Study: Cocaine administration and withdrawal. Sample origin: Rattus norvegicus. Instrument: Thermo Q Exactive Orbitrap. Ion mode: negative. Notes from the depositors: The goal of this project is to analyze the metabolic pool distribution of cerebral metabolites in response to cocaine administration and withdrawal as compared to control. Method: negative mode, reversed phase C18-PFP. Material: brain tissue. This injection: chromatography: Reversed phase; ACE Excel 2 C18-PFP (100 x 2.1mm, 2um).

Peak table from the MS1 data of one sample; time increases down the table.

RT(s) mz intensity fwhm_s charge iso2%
115 228.1 5.6e3 4 - -
115 691.2 1.6e4 3 1 -
115 301.1 1.5e4 3 1 -
115 308.2 9.1e3 2 - -
115 210.0 7.5e3 2 - -
115 704.3 6.4e3 4 - -
115 298.2 6.3e3 3 - -
115 326.1 5.8e3 3 - -
115 683.2 3.6e4 2 1 14
115 328.9 3.3e4 1 1 -
115 322.2 1.4e4 2 - -
115 523.3 1.3e4 2 - -
115 375.2 1.3e4 2 - -
115 516.3 1.2e4 3 - -
115 351.2 1.2e4 2 - -
115 572.2 1.2e4 2 1 -
115 147.1 1.1e4 2 - -
115 314.2 9.8e3 2 - -
115 524.1 9.7e3 3 - -
115 417.2 9.4e3 4 - -
115 738.2 9.3e3 3 - -
115 328.2 9.1e3 2 - -
115 723.1 7.9e3 4 - -
115 556.2 7.6e3 2 - -
115 536.1 7.6e3 3 1 -
115 739.2 7.3e3 3 - -
115 389.2 6.0e3 3 - -
115 167.1 5.9e3 4 - -
116 293.1 2.5e4 2 - -
116 438.3 1.5e4 2 1 -
116 563.3 1.1e4 2 1 -
116 335.2 1.1e4 3 1 -
116 517.4 6.9e3 2 - -
116 261.2 6.2e3 2 - -
117 459.2 5.7e3 3 - -
117 862.6 1.2e4 3 - -
117 900.4 7.5e3 2 - -
118 489.1 2.2e4 1 1 -
118 803.6 1.9e4 2 1 -
118 644.0 1.9e4 2 - -
118 862.1 1.9e4 5 1 -
118 350.1 9.4e3 2 - -
118 483.9 7.8e3 2 1 -
118 606.2 6.8e3 6 - -
118 655.1 6.7e3 2 - -
118 923.1 6.2e3 4 - -
118 134.0 3.5e4 2 - -
118 725.1 1.8e4 3 1 21
118 430.2 1.4e4 2 1 -
118 541.2 1.2e4 2 - -
118 306.1 1.2e4 2 1 -
118 861.7 1.1e4 3 - -
118 534.2 1.0e4 3 - -
118 653.1 9.2e3 1 - -
118 842.3 8.6e3 4 1 -
118 525.1 8.4e3 3 - -
118 557.2 7.6e3 3 - -
118 373.2 5.8e3 3 - -
118 312.2 5.7e3 2 - -
119 823.2 3.2e4 2 1 -
119 300.2 1.1e4 2 - -
119 752.4 6.9e3 2 1 -
119 481.3 5.6e3 2 - -
119 818.8 9.5e3 4 - -
119 283.2 8.5e3 3 - -
119 410.2 7.7e3 2 - -
119 775.5 6.4e3 2 - -
119 186.1 5.9e3 2 - -
120 680.3 3.6e4 3 1 -
120 194.1 2.3e4 2 1 -
120 477.2 1.1e4 2 1 -
120 939.2 9.4e3 1 - -
120 702.3 7.3e3 4 - -
120 592.2 3.1e4 3 1 15
120 251.1 1.9e4 3 - -
120 591.5 1.6e4 2 - -
121 590.3 2.1e4 2 - -
121 705.6 1.3e4 2 1 -
121 728.2 7.9e3 5 1 -
121 812.3 7.1e3 2 1 -
121 569.4 6.2e3 2 1 -
121 614.3 5.6e3 2 - -
121 215.1 2.0e4 2 1 -
121 178.1 1.4e4 2 - -
121 745.2 8.3e3 2 - -
121 716.5 7.9e3 2 1 -
122 311.1 7.8e3 3 - -
123 810.2 1.1e4 2 - -
123 471.0 1.1e4 2 1 -
123 179.1 1.1e4 2 1 -
123 438.0 8.3e3 3 - -
123 493.1 6.6e3 1 - -
123 406.2 5.9e3 2 1 -
123 352.9 5.7e3 2 - -
123 493.9 2.4e4 2 1 -
123 430.2 2.0e4 2 1 -
123 776.5 1.8e4 2 - -
123 692.0 1.6e4 3 1 -
123 411.2 1.6e4 2 1 18
123 930.1 1.3e4 2 1 -
